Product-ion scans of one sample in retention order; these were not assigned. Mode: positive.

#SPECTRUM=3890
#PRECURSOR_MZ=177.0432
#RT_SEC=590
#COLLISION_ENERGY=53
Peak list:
173.500 100
138.807 65
57.561 56
$$$$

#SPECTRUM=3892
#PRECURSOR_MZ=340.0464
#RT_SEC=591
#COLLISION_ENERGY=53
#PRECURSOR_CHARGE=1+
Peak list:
244.368 85
206.817 100
172.599 92
75.429 78
56.537 83
50.954 66
50.428 64
$$$$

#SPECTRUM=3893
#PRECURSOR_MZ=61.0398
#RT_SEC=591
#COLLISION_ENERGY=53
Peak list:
61.040 100
54.832 1
$$$$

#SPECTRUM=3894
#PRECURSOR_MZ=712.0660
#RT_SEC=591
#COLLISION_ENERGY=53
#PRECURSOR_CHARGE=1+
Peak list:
657.672 100
446.325 92
158.815 96
79.997 79
68.021 84
54.998 74
$$$$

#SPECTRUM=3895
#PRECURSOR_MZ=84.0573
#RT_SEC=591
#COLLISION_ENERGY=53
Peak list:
74.097 48
56.050 100
$$$$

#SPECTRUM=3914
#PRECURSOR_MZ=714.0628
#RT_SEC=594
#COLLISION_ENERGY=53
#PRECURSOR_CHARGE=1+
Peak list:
655.570 100
203.908 81
181.842 73
114.854 82
$$$$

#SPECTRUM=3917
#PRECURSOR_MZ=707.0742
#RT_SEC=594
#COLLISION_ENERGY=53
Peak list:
701.601 38
605.823 34
545.564 29
187.138 30
91.950 100
57.027 28
$$$$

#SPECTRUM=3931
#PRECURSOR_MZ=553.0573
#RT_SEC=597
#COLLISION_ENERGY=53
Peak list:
478.337 98
434.695 100
338.593 92
278.566 82
121.440 67
114.393 72
107.416 74
96.806 77
89.729 88
79.074 79
$$$$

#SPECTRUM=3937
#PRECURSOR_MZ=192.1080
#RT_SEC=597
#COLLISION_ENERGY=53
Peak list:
174.085 13
156.075 7
145.100 44
130.068 25
127.077 22
114.073 14
111.065 6
101.070 48
98.078 100
85.075 2
82.915 2
72.072 3
70.056 13
57.052 7
$$$$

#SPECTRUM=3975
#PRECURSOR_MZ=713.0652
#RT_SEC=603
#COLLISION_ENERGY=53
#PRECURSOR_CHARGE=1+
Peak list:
522.556 41
393.055 76
340.047 100
338.051 82
296.718 55
285.048 55
179.041 49
148.041 37
132.000 43
120.028 42
86.071 39
81.898 43
58.954 36
$$$$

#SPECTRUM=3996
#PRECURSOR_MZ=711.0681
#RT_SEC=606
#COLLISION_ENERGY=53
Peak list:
592.489 36
248.836 32
119.099 27
91.950 100
$$$$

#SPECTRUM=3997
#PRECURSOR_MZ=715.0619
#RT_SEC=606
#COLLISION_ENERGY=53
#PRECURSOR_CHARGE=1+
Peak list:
260.579 87
214.439 86
166.970 76
159.781 91
153.327 100
145.403 85
138.060 84
132.394 94
79.373 79
70.268 84
55.369 71
$$$$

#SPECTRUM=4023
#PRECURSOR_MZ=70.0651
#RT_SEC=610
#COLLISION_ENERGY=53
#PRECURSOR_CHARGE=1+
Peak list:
70.065 100
68.050 2
$$$$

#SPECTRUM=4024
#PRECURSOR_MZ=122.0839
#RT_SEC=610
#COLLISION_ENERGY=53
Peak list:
122.085 14
75.076 100
$$$$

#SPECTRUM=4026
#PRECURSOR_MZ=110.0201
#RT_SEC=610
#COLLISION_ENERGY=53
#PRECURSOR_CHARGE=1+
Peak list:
96.090 86
91.949 100
64.973 59
$$$$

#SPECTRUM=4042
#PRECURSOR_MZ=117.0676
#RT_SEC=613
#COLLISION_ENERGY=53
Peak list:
71.069 100
70.065 28
59.073 7
58.066 14
$$$$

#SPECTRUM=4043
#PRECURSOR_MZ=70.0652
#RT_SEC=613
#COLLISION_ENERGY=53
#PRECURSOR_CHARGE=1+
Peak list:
56.587 100
$$$$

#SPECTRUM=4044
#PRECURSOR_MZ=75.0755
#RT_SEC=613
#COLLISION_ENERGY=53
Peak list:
75.076 100
73.060 2
$$$$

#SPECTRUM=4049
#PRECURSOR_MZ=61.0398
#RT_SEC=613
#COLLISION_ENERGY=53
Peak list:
61.040 100
53.674 2
$$$$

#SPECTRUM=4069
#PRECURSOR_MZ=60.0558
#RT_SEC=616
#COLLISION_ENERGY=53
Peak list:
60.081 4
60.056 100
$$$$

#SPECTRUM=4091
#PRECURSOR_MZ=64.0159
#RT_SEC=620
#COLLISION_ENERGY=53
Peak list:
64.019 100
61.241 40
50.097 35
$$$$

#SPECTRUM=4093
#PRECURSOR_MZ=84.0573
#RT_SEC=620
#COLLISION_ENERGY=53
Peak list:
56.050 100
52.976 23
$$$$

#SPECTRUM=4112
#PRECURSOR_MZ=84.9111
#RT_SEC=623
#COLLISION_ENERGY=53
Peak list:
84.912 100
$$$$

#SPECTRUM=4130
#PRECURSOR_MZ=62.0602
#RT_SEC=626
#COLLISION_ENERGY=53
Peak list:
62.061 100
$$$$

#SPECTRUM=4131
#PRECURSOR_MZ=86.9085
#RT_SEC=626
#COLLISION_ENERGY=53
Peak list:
87.044 1
86.909 100
$$$$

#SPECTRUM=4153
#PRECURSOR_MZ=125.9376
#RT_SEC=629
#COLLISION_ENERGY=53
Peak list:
84.912 100
$$$$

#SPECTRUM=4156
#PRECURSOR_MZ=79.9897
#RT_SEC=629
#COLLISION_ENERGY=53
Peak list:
77.691 100
64.647 81
63.285 81
59.013 84
54.034 86
51.026 75
$$$$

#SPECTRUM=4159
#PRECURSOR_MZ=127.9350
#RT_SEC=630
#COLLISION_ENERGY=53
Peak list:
87.044 5
86.909 100
85.084 8
84.081 4
82.927 2
82.066 4
64.060 2
58.066 2
55.055 3
$$$$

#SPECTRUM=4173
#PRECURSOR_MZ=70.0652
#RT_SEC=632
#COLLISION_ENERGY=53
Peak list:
70.065 100
68.050 2
$$$$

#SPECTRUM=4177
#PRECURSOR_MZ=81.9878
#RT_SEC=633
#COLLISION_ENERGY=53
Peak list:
59.486 77
55.038 100
$$$$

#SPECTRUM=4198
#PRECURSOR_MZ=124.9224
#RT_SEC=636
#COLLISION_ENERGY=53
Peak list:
109.864 54
91.950 100
85.050 47
$$$$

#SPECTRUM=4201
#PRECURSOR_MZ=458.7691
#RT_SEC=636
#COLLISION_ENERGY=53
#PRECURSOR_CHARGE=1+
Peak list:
297.238 12
290.848 75
206.887 35
122.925 100
91.953 10
63.056 9
51.938 9
$$$$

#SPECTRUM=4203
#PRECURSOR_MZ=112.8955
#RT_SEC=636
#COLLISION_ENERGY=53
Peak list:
112.896 100
104.626 32
63.460 28
$$$$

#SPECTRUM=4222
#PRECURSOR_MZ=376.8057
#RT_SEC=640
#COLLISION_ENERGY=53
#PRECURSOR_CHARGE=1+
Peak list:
355.078 37
321.895 40
313.651 39
171.320 39
91.949 100
67.598 36
54.465 32
51.413 29
$$$$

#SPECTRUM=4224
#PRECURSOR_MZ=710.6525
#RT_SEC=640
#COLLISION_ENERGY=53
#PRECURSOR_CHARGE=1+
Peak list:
542.735 25
458.772 32
290.847 8
206.887 5
197.088 3
122.925 100
99.927 3
$$$$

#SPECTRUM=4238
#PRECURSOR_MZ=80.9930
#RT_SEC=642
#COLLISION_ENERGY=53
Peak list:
55.524 3
54.034 100
53.998 7
$$$$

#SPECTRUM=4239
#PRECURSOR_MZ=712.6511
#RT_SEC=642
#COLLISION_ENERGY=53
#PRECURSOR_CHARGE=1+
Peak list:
649.746 7
544.729 14
460.771 25
458.770 10
300.794 7
290.849 8
212.879 6
172.796 7
124.923 30
122.925 100
68.097 5
$$$$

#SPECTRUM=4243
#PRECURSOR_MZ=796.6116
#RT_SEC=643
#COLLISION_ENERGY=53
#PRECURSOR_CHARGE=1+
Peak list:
636.288 8
544.730 31
542.727 10
458.773 7
322.739 7
217.225 8
124.923 26
122.925 100
91.950 12
$$$$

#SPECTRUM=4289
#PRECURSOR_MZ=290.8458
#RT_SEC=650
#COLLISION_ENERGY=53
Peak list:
249.432 93
219.068 100
212.472 80
203.181 80
146.687 75
114.947 87
100.244 83
97.642 78
97.495 71
61.506 81
$$$$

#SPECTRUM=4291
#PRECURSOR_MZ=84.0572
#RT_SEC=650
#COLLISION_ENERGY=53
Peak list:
56.050 100
56.046 35
$$$$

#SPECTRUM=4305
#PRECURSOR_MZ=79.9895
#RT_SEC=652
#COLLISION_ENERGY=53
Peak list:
80.050 100
$$$$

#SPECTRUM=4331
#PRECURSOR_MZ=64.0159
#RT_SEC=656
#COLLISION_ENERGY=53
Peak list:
64.019 100
61.172 71
60.954 75
59.939 68
$$$$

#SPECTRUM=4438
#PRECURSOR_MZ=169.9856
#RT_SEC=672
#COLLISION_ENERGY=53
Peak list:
169.986 100
118.739 7
79.011 6
78.178 7
75.855 6
72.804 7
72.368 6
69.807 6
63.503 5
52.429 6
$$$$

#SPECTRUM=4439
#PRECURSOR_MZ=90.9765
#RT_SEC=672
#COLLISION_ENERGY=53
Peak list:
70.701 16
69.072 20
62.982 100
$$$$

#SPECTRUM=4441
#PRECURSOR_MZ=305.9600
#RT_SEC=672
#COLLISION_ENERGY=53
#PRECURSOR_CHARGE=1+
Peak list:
305.962 1
237.974 18
169.986 100
$$$$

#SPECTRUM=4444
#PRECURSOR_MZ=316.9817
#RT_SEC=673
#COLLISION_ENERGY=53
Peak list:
316.984 36
169.986 100
91.949 3
68.975 3
$$$$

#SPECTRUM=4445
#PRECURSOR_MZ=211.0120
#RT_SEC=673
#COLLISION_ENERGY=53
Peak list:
169.986 100
$$$$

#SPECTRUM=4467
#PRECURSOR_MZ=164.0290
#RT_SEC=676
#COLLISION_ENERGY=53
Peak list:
164.030 24
120.004 45
62.982 100
$$$$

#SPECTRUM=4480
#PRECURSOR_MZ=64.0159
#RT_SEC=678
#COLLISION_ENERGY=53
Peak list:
62.311 72
62.147 79
62.073 89
60.473 75
59.984 86
58.972 75
57.277 99
56.455 78
56.042 86
55.742 78
55.423 78
53.721 100
52.600 70
51.232 74
$$$$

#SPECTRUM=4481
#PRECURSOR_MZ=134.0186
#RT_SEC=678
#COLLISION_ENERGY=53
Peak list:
134.019 100
124.640 5
119.674 6
110.542 5
91.952 7
87.940 6
86.456 5
73.701 6
61.687 4
$$$$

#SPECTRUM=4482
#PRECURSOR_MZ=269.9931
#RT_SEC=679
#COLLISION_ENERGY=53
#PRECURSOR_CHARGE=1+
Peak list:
202.007 2
134.019 100
90.977 1
$$$$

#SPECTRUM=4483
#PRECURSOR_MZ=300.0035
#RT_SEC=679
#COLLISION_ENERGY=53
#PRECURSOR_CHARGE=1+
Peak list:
300.005 1
232.017 3
164.030 96
120.004 47
62.982 100
$$$$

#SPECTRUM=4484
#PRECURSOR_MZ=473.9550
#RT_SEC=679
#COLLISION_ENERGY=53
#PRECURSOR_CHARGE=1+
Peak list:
473.957 2
405.970 13
337.982 7
269.995 37
269.965 1
134.019 100
90.977 5
$$$$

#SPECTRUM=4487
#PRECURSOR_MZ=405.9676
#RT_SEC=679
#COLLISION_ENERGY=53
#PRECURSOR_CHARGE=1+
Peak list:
389.234 2
270.017 2
269.995 53
193.206 2
134.019 100
90.977 5
65.898 2
$$$$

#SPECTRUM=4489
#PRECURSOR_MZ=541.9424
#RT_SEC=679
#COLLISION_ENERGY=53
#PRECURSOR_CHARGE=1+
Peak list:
541.944 2
473.957 14
405.970 20
337.982 2
269.994 18
134.019 100
91.949 2
90.977 5
$$$$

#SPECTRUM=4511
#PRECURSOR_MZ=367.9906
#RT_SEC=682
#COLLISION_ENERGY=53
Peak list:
300.005 48
232.845 10
164.030 72
120.003 54
119.943 11
91.949 16
62.982 100
56.950 9
$$$$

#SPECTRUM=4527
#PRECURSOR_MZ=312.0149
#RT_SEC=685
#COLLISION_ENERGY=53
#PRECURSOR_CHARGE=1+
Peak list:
244.029 14
176.041 100
174.158 2
158.031 13
135.004 2
134.019 67
113.010 1
91.953 1
90.068 1
86.993 18
80.098 1
76.955 1
65.011 1
62.982 8
$$$$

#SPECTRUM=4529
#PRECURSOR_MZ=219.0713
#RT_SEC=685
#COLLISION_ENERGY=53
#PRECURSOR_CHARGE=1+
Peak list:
219.072 100
190.802 3
134.098 3
91.952 5
84.081 3
70.054 3
62.982 11
$$$$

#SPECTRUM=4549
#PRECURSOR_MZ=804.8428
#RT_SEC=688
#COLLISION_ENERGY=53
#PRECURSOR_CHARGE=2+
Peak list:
1246.770 22
1178.783 14
1110.794 28
1042.808 20
974.818 22
906.829 27
838.840 23
770.856 22
702.870 24
566.892 16
430.914 21
362.928 14
226.952 100
158.965 75
$$$$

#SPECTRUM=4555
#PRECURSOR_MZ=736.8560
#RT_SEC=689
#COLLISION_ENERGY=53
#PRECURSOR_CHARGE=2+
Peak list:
1110.796 13
1042.801 12
974.814 22
906.829 20
838.844 25
770.849 19
702.862 24
634.879 16
566.894 12
498.904 14
430.915 31
362.929 15
226.952 89
158.965 100
$$$$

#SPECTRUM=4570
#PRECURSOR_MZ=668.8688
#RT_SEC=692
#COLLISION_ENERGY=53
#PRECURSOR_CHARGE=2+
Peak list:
974.800 14
906.823 10
839.839 6
838.845 23
770.846 16
761.620 5
702.864 25
634.878 19
566.889 19
498.903 9
430.914 29
362.928 17
226.952 80
158.965 100
$$$$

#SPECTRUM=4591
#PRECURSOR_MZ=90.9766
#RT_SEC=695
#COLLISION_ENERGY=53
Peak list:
62.982 100
$$$$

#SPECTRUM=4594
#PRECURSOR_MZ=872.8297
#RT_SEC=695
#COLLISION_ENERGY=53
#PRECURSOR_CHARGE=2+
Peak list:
1382.738 21
1314.754 14
1246.766 25
1178.778 24
1110.790 19
1042.808 16
906.832 18
838.834 16
770.850 16
702.863 20
566.892 14
430.914 16
226.952 100
158.965 64
$$$$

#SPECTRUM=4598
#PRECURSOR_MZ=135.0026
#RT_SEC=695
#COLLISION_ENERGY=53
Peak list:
97.083 89
91.952 100
55.794 96
$$$$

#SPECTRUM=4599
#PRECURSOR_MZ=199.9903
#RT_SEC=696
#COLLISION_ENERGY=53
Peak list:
155.659 2
93.800 2
90.977 100
86.215 2
69.002 3
57.305 2
53.823 2
$$$$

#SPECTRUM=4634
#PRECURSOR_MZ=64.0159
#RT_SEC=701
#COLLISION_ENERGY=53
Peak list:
59.977 88
57.464 96
53.027 84
52.439 100
$$$$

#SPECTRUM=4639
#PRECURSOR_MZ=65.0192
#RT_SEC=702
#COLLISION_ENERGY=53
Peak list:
56.655 100
52.922 98
$$$$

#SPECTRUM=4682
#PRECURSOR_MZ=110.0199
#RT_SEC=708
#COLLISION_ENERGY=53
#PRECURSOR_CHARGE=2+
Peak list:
210.266 100
172.553 83
119.164 79
91.948 96
90.325 83
66.626 73
65.388 78
63.832 67
56.142 84
53.415 67
53.052 64
$$$$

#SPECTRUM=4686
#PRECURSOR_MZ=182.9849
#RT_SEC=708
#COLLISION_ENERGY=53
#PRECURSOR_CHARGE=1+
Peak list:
91.953 98
87.456 87
78.974 100
68.844 97
$$$$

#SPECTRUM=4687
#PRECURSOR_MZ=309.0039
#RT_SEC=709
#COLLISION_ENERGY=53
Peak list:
296.234 8
226.952 16
173.030 100
158.964 19
96.077 6
91.950 9
90.977 66
69.068 7
58.995 6
$$$$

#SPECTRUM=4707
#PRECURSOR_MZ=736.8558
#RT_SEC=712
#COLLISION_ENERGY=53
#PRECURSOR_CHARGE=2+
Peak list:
1110.763 19
1042.796 15
974.810 20
906.828 18
838.835 32
770.849 31
702.865 20
634.876 14
568.565 13
566.890 20
430.915 25
362.926 13
226.952 100
158.964 96
$$$$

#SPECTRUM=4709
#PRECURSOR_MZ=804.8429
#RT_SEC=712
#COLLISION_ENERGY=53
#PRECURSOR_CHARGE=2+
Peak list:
1264.452 12
1246.752 23
1110.793 27
1042.816 17
974.813 23
906.832 16
838.839 21
770.858 22
767.342 14
702.871 19
548.367 12
430.914 32
226.952 100
158.964 76
$$$$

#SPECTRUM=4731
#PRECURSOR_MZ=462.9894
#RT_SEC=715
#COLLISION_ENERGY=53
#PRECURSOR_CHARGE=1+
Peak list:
462.995 3
327.016 47
213.023 2
191.041 100
184.066 2
173.030 11
153.071 2
91.949 4
62.982 7
55.999 1
52.895 2
50.989 2
$$$$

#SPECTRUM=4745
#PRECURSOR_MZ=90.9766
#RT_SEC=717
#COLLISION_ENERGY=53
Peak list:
76.064 71
74.991 78
68.880 62
62.982 100
$$$$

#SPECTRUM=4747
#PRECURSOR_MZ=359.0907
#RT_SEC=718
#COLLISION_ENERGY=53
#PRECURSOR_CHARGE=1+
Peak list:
359.092 52
191.041 100
173.030 12
62.982 5
$$$$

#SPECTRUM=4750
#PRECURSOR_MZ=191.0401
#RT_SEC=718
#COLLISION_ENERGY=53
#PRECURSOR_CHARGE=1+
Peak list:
174.034 62
151.048 100
119.919 14
71.069 29
62.982 41
$$$$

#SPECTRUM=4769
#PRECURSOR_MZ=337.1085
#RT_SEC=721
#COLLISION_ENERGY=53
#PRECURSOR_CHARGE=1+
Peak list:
291.327 3
191.041 100
173.031 9
157.845 2
69.916 2
62.982 4
$$$$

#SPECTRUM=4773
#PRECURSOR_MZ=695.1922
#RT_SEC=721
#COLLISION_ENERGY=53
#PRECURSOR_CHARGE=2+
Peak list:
864.249 1
863.247 4
695.196 53
527.144 9
381.076 1
359.092 2
231.034 2
213.023 2
191.041 100
173.031 5
$$$$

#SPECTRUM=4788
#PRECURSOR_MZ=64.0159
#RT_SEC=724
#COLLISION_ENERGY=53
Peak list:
59.226 100
$$$$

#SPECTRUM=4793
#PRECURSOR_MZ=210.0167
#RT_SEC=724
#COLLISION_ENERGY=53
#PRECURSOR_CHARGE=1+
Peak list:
210.017 35
205.840 8
169.059 100
152.032 64
151.048 88
146.019 81
117.988 35
77.969 9
60.992 7
$$$$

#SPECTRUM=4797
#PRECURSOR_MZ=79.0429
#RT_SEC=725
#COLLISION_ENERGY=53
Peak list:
79.042 12
74.949 10
67.069 10
66.583 9
62.213 9
61.685 9
52.019 100
$$$$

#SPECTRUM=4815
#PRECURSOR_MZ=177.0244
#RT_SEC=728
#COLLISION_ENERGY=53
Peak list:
177.025 100
159.999 56
90.988 19
62.982 19
$$$$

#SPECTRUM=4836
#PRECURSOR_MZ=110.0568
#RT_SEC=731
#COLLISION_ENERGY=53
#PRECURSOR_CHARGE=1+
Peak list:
110.061 3
92.047 11
82.066 2
79.077 1
63.049 100
$$$$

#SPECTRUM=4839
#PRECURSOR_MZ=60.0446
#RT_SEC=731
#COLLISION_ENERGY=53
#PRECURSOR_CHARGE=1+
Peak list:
60.081 10
60.056 62
60.045 100
$$$$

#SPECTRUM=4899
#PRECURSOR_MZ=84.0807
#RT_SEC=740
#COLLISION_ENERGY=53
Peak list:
84.081 68
56.050 100
$$$$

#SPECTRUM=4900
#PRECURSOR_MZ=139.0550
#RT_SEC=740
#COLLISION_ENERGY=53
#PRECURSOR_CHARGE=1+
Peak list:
92.110 16
92.046 56
77.028 100
63.021 7
53.041 7
$$$$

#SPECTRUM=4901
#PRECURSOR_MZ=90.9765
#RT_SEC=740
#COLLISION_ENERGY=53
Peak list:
88.917 70
73.084 100
60.032 54
$$$$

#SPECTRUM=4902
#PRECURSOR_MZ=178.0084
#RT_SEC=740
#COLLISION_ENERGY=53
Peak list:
161.596 43
138.516 37
124.301 37
91.054 100
88.022 41
62.982 68
$$$$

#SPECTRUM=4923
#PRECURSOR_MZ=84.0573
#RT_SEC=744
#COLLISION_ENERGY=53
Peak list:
75.543 14
63.140 13
60.226 12
56.050 100
$$$$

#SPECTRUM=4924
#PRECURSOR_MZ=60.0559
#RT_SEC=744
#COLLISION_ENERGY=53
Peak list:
60.081 14
60.056 100
$$$$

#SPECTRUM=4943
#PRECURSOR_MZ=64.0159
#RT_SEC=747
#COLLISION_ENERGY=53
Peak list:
57.490 100
$$$$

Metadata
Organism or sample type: Rattus norvegicus
MS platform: Thermo Q Exactive Orbitrap
Study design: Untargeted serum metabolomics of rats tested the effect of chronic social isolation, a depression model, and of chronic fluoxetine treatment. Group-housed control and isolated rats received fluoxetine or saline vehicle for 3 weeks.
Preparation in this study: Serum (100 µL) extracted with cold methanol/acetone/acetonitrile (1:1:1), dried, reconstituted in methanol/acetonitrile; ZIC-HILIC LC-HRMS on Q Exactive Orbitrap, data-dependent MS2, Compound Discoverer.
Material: serum
Time: 3 weeks treatment
Treatment: vehicle (saline)
Health: control (group housed)
Study: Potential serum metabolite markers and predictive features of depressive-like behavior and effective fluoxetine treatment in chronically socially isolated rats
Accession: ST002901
